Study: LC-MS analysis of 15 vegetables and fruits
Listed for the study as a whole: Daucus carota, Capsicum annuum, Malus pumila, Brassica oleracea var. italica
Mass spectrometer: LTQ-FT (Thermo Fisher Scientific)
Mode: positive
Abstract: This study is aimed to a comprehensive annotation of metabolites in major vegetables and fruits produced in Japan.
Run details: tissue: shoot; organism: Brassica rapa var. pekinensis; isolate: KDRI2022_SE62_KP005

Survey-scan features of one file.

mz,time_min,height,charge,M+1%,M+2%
563.245,54.82,3.6e4,1,27,-
523.253,54.82,2.8e4,1,27,-
558.290,54.82,2.2e4,-,-,-
463.196,54.82,2.1e4,-,-,-
485.177,54.82,1.7e4,-,-,-
671.958,54.82,9.2e3,-,-,-
586.321,54.82,9.2e3,-,-,-
293.210,54.82,7.9e3,-,-,-
501.151,54.82,7.9e3,-,-,-
572.305,54.82,7.5e3,-,-,-
250.209,54.82,5.3e3,-,-,-
673.219,54.86,1.5e4,-,-,-
392.170,54.91,2.3e4,-,-,-
748.640,54.91,1.1e4,-,-,-
499.218,54.91,8.2e3,-,-,-
433.112,54.97,4.0e4,1,18,-
450.139,54.97,1.3e4,-,-,-
329.101,54.97,1.1e4,-,-,-
560.306,55.01,2.7e4,1,33,-
737.228,55.01,2.6e4,1,36,-
581.234,55.01,9.6e3,-,-,-
565.259,55.01,9.6e3,-,-,-
638.147,55.01,8.3e3,-,-,-
750.202,55.06,1.1e4,-,-,-
661.286,55.06,1.0e4,-,-,-
296.149,55.06,6.5e3,-,-,-
420.294,55.21,4.6e3,-,-,-
563.250,55.24,5.1e3,-,-,-
280.117,55.29,1.3e4,-,-,-
631.273,55.36,1.2e4,-,-,-
808.303,55.36,6.5e3,-,-,-
624.217,55.41,1.5e4,-,-,-
671.962,55.41,9.6e3,-,-,-
192.051,55.46,5.7e4,1,7,8
675.747,55.46,1.5e4,-,-,-
964.820,55.46,9.4e3,-,-,-
959.690,55.46,6.8e3,-,-,-
731.250,55.52,1.1e4,-,-,-
403.102,55.52,9.0e3,-,-,-
978.315,55.52,8.9e3,-,-,-
298.164,55.52,6.5e3,-,-,-
715.259,55.59,3.5e4,1,42,-
539.249,55.59,2.4e4,1,25,-
558.288,55.64,8.1e3,-,-,-
523.258,55.64,5.5e3,-,-,-
528.179,55.76,1.7e4,-,-,-
649.286,55.83,2.6e4,-,-,-
671.245,55.83,2.4e4,1,37,-
678.348,55.83,1.7e4,-,-,-
655.273,55.83,1.2e4,-,-,-
332.148,55.83,8.7e3,-,-,-
846.062,55.96,5.2e3,-,-,-
560.306,56.01,1.1e4,-,-,-
661.286,56.01,1.0e4,-,-,-
707.216,56.09,2.3e4,-,-,-
967.423,56.09,7.7e3,-,-,-
562.951,56.09,5.2e3,-,-,-
1124.106,56.16,5.6e3,-,-,-
847.060,56.24,5.7e3,-,-,-
525.268,56.32,3.3e4,1,29,-
647.269,56.32,3.0e4,1,48,-
535.193,56.32,5.8e3,-,-,-
539.248,56.37,8.6e3,-,-,-
1120.603,56.37,5.6e3,-,-,-
279.158,56.37,4.9e3,-,-,-
962.234,56.48,6.9e3,-,-,-
633.252,56.60,1.9e4,1,39,-
670.704,56.60,4.5e3,-,-,-
198.185,56.78,1.6e4,-,-,-
558.187,56.84,5.5e3,-,-,-
525.268,56.89,2.0e4,-,-,-
264.231,56.95,1.9e4,-,-,-
560.309,56.95,7.5e3,-,-,-
566.309,57.03,6.7e3,-,-,-
600.293,57.12,1.3e4,-,-,-
715.257,57.12,1.0e4,-,-,-
959.671,57.12,5.4e3,-,-,-
734.305,57.21,3.3e4,-,-,-
755.230,57.21,2.8e4,-,-,-
733.270,57.21,2.5e4,-,-,-
812.221,57.21,2.2e4,-,-,-
671.270,57.21,2.1e4,-,-,-
739.257,57.21,1.8e4,-,-,-
748.639,57.21,1.1e4,-,-,-
670.714,57.21,4.8e3,-,-,-
265.143,57.29,1.9e4,-,-,-
843.092,57.29,1.2e4,-,-,-
1381.100,57.29,4.8e3,-,-,-
613.688,57.33,7.4e3,-,-,-
747.286,57.37,3.2e4,1,36,-
729.275,57.37,2.6e4,1,40,-
959.680,57.37,6.5e3,-,-,-
330.133,57.44,1.3e4,-,-,-
929.269,57.50,1.6e4,1,44,-
541.265,57.50,1.5e4,-,-,-
353.157,57.50,7.1e3,-,-,-
348.200,57.50,4.7e3,-,-,-
962.235,57.58,7.4e3,-,-,-
720.294,57.68,9.9e3,-,-,-
735.285,57.68,5.8e3,-,-,-
612.644,57.78,1.1e4,-,-,-
309.206,57.83,4.6e3,-,-,-
891.329,57.89,1.2e4,1,47,-
196.016,57.89,6.5e3,-,-,-
176.070,57.94,1.8e4,-,-,-
670.705,57.94,5.3e3,-,-,-
613.844,58.02,7.7e3,-,-,-
748.639,58.07,9.7e3,-,-,-
646.256,58.07,5.4e3,-,-,-
334.294,58.22,2.2e4,-,-,-
717.275,58.36,4.3e4,1,39,-
847.062,58.36,6.1e3,-,-,-
715.262,58.68,5.4e3,-,-,-
670.716,58.68,4.9e3,-,-,-
324.107,58.75,1.3e4,-,-,-
671.962,58.75,8.7e3,-,-,-
347.184,58.86,9.3e3,-,-,-
406.279,58.86,7.3e3,-,-,-
497.213,58.91,5.6e3,-,-,-
674.288,58.96,9.0e3,-,-,-
525.270,58.96,5.0e3,-,-,-
751.765,59.01,5.2e3,-,-,-
962.241,59.17,7.1e3,-,-,-
670.701,59.21,5.2e3,-,-,-
325.247,59.27,7.7e3,-,-,-
607.214,59.49,1.2e4,-,-,-
204.086,59.53,4.8e3,-,-,-
392.226,59.60,5.4e3,-,-,-
418.279,59.68,3.9e4,-,-,-
614.740,59.68,3.1e4,-,-,-
612.644,59.68,2.6e4,-,-,-
964.827,59.68,1.8e4,-,-,-
360.274,59.68,1.7e4,-,-,-
959.670,59.68,1.6e4,-,-,-
967.423,59.68,1.5e4,-,-,-
613.848,59.68,1.5e4,-,-,-
235.168,59.68,1.2e4,-,-,-
846.071,59.68,1.1e4,1,74,-
615.791,59.68,1.1e4,-,-,-
373.196,59.68,8.7e3,-,-,-
715.373,59.77,4.5e4,-,-,-
585.415,59.77,3.7e4,-,-,-
677.022,59.77,3.6e4,-,-,-
675.749,59.77,3.3e4,-,-,-
673.217,59.77,3.2e4,-,-,-
709.382,59.77,3.1e4,-,-,-
750.200,59.77,2.8e4,-,-,-
399.196,59.77,2.6e4,-,-,-
747.083,59.77,2.5e4,-,-,-
374.290,59.77,2.5e4,-,-,-
706.376,59.77,2.4e4,-,-,-
512.819,59.77,1.9e4,-,-,-
610.562,59.77,1.9e4,-,-,-
195.138,59.77,1.6e4,-,-,-
225.120,59.77,1.6e4,-,-,-
460.326,59.77,1.5e4,-,-,-
847.063,59.77,1.3e4,-,-,-
426.176,59.77,1.2e4,-,-,-
446.311,59.77,1.1e4,-,-,-
751.761,59.77,9.9e3,-,-,-
839.158,59.77,9.2e3,-,-,-
845.070,59.77,8.4e3,-,-,-
329.232,59.85,2.3e4,-,-,-
373.239,59.85,6.2e3,-,-,-
254.102,59.99,8.7e3,-,-,-
448.257,59.99,5.2e3,-,-,-
425.177,60.05,4.2e4,-,-,-
729.275,60.05,3.5e4,1,40,-
357.133,60.05,1.6e4,-,-,-
745.270,60.05,1.6e4,-,-,-
1184.394,60.05,1.1e4,-,-,-
385.185,60.05,6.9e3,-,-,-
583.273,60.10,8.4e3,-,-,-
390.263,60.10,5.3e3,-,-,-
647.307,60.15,9.5e3,-,-,-
474.261,60.20,5.3e3,-,-,-
439.269,60.25,1.0e4,-,-,-
627.246,60.32,8.4e3,-,-,-
769.247,60.47,1.6e4,-,-,-
674.337,60.47,9.3e3,-,-,-
913.275,60.53,5.1e4,1,48,16
753.273,60.53,1.8e4,-,-,-
1154.364,60.53,8.1e3,-,-,-
325.212,60.53,5.7e3,-,-,-
715.262,60.58,7.0e3,-,-,-
399.117,60.58,5.8e3,-,-,-
645.291,60.65,6.0e4,1,37,-
455.130,60.65,4.7e4,-,-,-
439.156,60.65,3.1e4,-,-,-
417.174,60.65,3.0e4,-,-,-
399.163,60.65,2.1e4,-,-,-
661.286,60.65,1.3e4,-,-,-
512.122,60.65,1.2e4,-,-,-
290.086,60.65,8.2e3,-,-,-
629.259,60.76,1.9e4,1,29,-
333.299,60.81,4.6e3,-,-,-
420.222,60.91,1.4e4,-,-,-
883.266,60.91,6.8e3,-,-,-
544.313,60.98,7.2e3,-,-,-
1120.610,61.08,7.8e3,-,-,-
839.163,61.08,5.3e3,-,-,-
776.346,61.17,5.1e4,1,50,-
747.286,61.17,3.1e4,-,-,-
826.235,61.17,2.7e4,-,-,-
699.265,61.17,2.7e4,-,-,-
673.219,61.17,1.7e4,-,-,-
750.201,61.17,1.7e4,-,-,-
821.338,61.17,1.2e4,-,-,-
748.641,61.17,1.1e4,-,-,-
962.235,61.17,1.0e4,-,-,-
959.675,61.17,6.9e3,-,-,-
492.271,61.17,6.1e3,-,-,-
846.057,61.17,5.5e3,-,-,-
534.320,61.26,1.2e4,-,-,-
674.481,61.43,8.7e3,-,-,-
447.250,61.43,8.2e3,-,-,-
847.062,61.43,5.9e3,-,-,-
729.277,61.53,3.5e4,1,40,-
823.410,61.67,2.4e4,1,47,-
828.421,61.80,5.2e4,1,40,-
793.383,61.80,4.3e4,1,46,-
811.395,61.80,2.5e4,1,44,-
849.351,61.80,1.6e4,-,-,-
649.343,61.80,1.4e4,-,-,-
833.377,61.80,1.3e4,-,-,-
325.237,61.84,7.4e3,-,-,-
413.212,61.84,4.8e3,-,-,-
279.159,61.84,4.8e3,-,-,-
563.224,61.88,2.1e4,1,28,-
547.250,61.88,1.7e4,-,-,-
542.295,61.88,1.3e4,-,-,-
277.216,61.88,9.8e3,-,-,-
967.412,61.88,6.0e3,-,-,-
393.202,62.03,1.3e4,-,-,-
411.197,62.03,4.6e3,-,-,-
371.224,62.13,5.5e3,-,-,-
461.265,62.17,2.7e4,-,-,-
534.318,62.17,2.0e4,1,22,-
529.384,62.27,1.4e4,-,-,-
246.152,62.27,5.7e3,-,-,-
348.274,62.33,5.8e4,1,20,-
313.237,62.33,2.8e4,-,-,-
353.228,62.33,2.1e4,-,-,-
369.204,62.33,1.6e4,-,-,-
213.148,62.33,1.6e4,-,-,-
426.192,62.33,1.4e4,-,-,-
967.413,62.33,7.4e3,-,-,-
480.408,62.33,5.2e3,-,-,-
443.251,62.33,4.6e3,-,-,-
295.226,62.39,3.5e4,1,24,-
750.201,62.39,1.3e4,-,-,-
413.212,62.39,5.9e3,-,-,-
845.069,62.39,5.2e3,-,-,-
397.228,62.50,6.7e3,-,-,-
729.274,62.50,5.0e3,-,-,-
846.065,62.56,6.3e3,-,-,-
393.201,62.68,5.3e4,1,23,-
659.269,62.68,4.5e4,1,38,-
525.268,62.68,2.3e4,1,29,-
673.219,62.68,1.5e4,-,-,-
675.264,62.68,1.0e4,1,44,-
535.196,62.76,9.8e3,-,-,-
613.690,62.76,7.1e3,-,-,-
244.190,62.83,4.7e4,1,18,-
226.180,62.83,2.2e4,-,-,-
462.268,62.83,8.7e3,-,-,-
962.244,62.90,8.8e3,-,-,-
332.075,62.97,1.3e4,-,-,-
828.419,62.97,1.2e4,-,-,-
523.253,62.97,5.8e3,-,-,-
670.708,62.97,5.2e3,-,-,-
239.091,62.97,5.1e3,-,-,-
747.083,63.27,1.0e4,-,-,-
311.222,63.27,9.8e3,-,-,-
293.211,63.27,7.0e3,-,-,-
397.222,63.27,7.0e3,-,-,-
351.213,63.27,5.1e3,-,-,-
541.264,63.32,1.7e4,1,28,-
558.289,63.38,1.9e4,-,-,-
563.245,63.38,5.9e3,-,-,-
579.213,63.38,5.9e3,-,-,-
367.189,63.38,4.6e3,-,-,-
433.235,63.44,7.2e3,-,-,-
748.639,63.55,7.9e3,-,-,-
525.268,63.74,2.4e4,1,33,-
846.076,63.74,5.6e3,-,-,-
492.273,63.80,8.5e3,-,-,-
532.305,63.91,7.1e3,-,-,-
967.424,64.02,6.5e3,-,-,-
964.822,64.07,8.3e3,-,-,-
481.218,64.20,9.6e3,-,-,-
959.668,64.20,6.4e3,-,-,-
392.227,64.20,4.6e3,-,-,-
558.289,64.27,1.1e4,-,-,-
346.258,64.27,6.3e3,-,-,-
581.259,64.32,1.1e4,-,-,-
843.093,64.32,1.0e4,-,-,-
311.221,64.32,1.0e4,-,-,-
327.216,64.44,8.7e3,-,-,-
302.065,64.50,2.1e4,-,-,-
309.205,64.50,6.0e3,-,-,-
674.481,64.60,6.3e3,-,-,-
729.275,64.65,9.6e3,-,-,-
837.471,64.65,7.8e3,-,-,-
839.160,64.75,5.0e3,-,-,-
492.272,64.81,1.1e4,-,-,-
675.748,64.96,1.9e4,-,-,-
673.219,64.96,1.8e4,-,-,-
964.819,64.96,1.0e4,-,-,-
279.159,64.96,5.3e3,-,-,-
793.447,65.03,6.3e3,-,-,-
959.678,65.03,5.2e3,-,-,-
675.265,65.18,2.3e4,1,60,-
534.319,65.18,1.2e4,-,-,-
437.267,65.36,5.8e3,-,-,-
750.201,65.46,1.2e4,-,-,-
687.297,65.50,3.8e4,1,35,-
631.331,65.50,3.6e4,1,30,-
671.323,65.50,3.0e4,-,-,-
325.237,65.50,2.5e4,-,-,-
469.279,65.50,2.3e4,1,30,-
487.289,65.50,1.2e4,1,32,-
601.265,65.50,7.3e3,-,-,-
230.248,65.72,4.4e4,-,-,-
967.409,65.86,5.9e3,-,-,-
409.241,65.86,4.7e3,-,-,-
275.200,65.93,3.0e4,-,-,-
346.258,65.93,4.7e3,-,-,-
300.289,66.00,1.9e4,-,-,-
610.565,66.00,7.2e3,-,-,-
847.056,66.00,6.4e3,-,-,-
429.208,66.00,4.7e3,-,-,-
581.258,66.07,5.7e4,-,-,-
745.269,66.07,4.1e4,1,48,-
598.285,66.07,3.4e4,1,41,-
563.248,66.07,1.5e4,-,-,-
333.205,66.07,1.4e4,-,-,-
747.086,66.07,1.1e4,-,-,-
962.242,66.07,8.7e3,-,-,-
315.194,66.07,8.0e3,-,-,-
311.221,66.14,1.3e4,-,-,-
612.644,66.14,1.1e4,-,-,-
748.640,66.14,1.0e4,-,-,-
351.213,66.14,6.1e3,-,-,-
534.319,66.21,1.4e4,-,-,-
343.295,66.21,1.4e4,-,-,-
643.280,66.21,7.2e3,-,-,-
465.295,66.21,5.4e3,-,-,-
329.232,66.35,5.5e3,-,-,-
399.177,66.46,4.7e3,-,-,-
539.225,66.61,8.8e3,-,-,-
353.279,66.65,6.2e3,-,-,-
441.210,66.65,5.2e3,-,-,-
436.254,66.65,5.0e3,-,-,-
666.368,66.70,3.7e4,1,33,-
649.342,66.70,2.2e4,-,-,-
671.323,66.70,1.6e4,-,-,-
687.297,66.70,1.3e4,-,-,-
325.238,66.70,9.8e3,-,-,-
613.842,66.70,7.2e3,-,-,-
487.289,66.70,6.6e3,-,-,-
838.455,66.83,3.0e4,1,52,13
300.289,66.83,2.1e4,-,-,-
856.462,66.83,1.8e4,1,49,-
378.248,66.83,5.7e3,-,-,-
363.293,66.83,4.5e3,-,-,-
448.245,66.95,4.5e4,1,25,-
525.268,67.05,3.3e4,1,24,-
542.294,67.05,1.3e4,-,-,-
259.205,67.05,6.7e3,-,-,-
846.064,67.05,4.7e3,-,-,-
821.413,67.19,1.2e4,-,-,-
967.414,67.19,6.1e3,-,-,-
670.711,67.19,5.9e3,-,-,-
580.251,67.32,9.3e3,-,-,-
329.288,67.32,4.5e3,-,-,-
1124.118,67.43,5.3e3,-,-,-
821.418,67.48,1.6e4,1,46,-
413.212,67.48,5.8e3,-,-,-
856.452,67.52,2.4e4,1,32,-
839.428,67.52,6.8e3,-,-,-
325.212,67.58,5.6e3,-,-,-
246.134,67.58,5.4e3,-,-,-
357.245,67.69,1.4e4,1,22,-
339.235,67.74,6.2e3,-,-,-
525.266,67.92,7.6e3,-,-,-
615.791,67.99,7.0e3,-,-,-
959.671,67.99,6.3e3,-,-,-
839.155,67.99,6.0e3,-,-,-
448.245,68.05,5.3e4,1,22,-
407.241,68.05,4.9e3,-,-,-
492.271,68.17,2.1e4,-,-,-
258.279,68.17,1.5e4,-,-,-
328.274,68.17,4.6e3,-,-,-
337.219,68.30,5.8e3,-,-,-
300.289,68.43,1.3e4,-,-,-
532.302,68.50,4.3e4,1,30,-
246.134,68.50,4.7e3,-,-,-
352.251,68.58,1.9e4,-,-,-
612.643,68.58,1.0e4,-,-,-
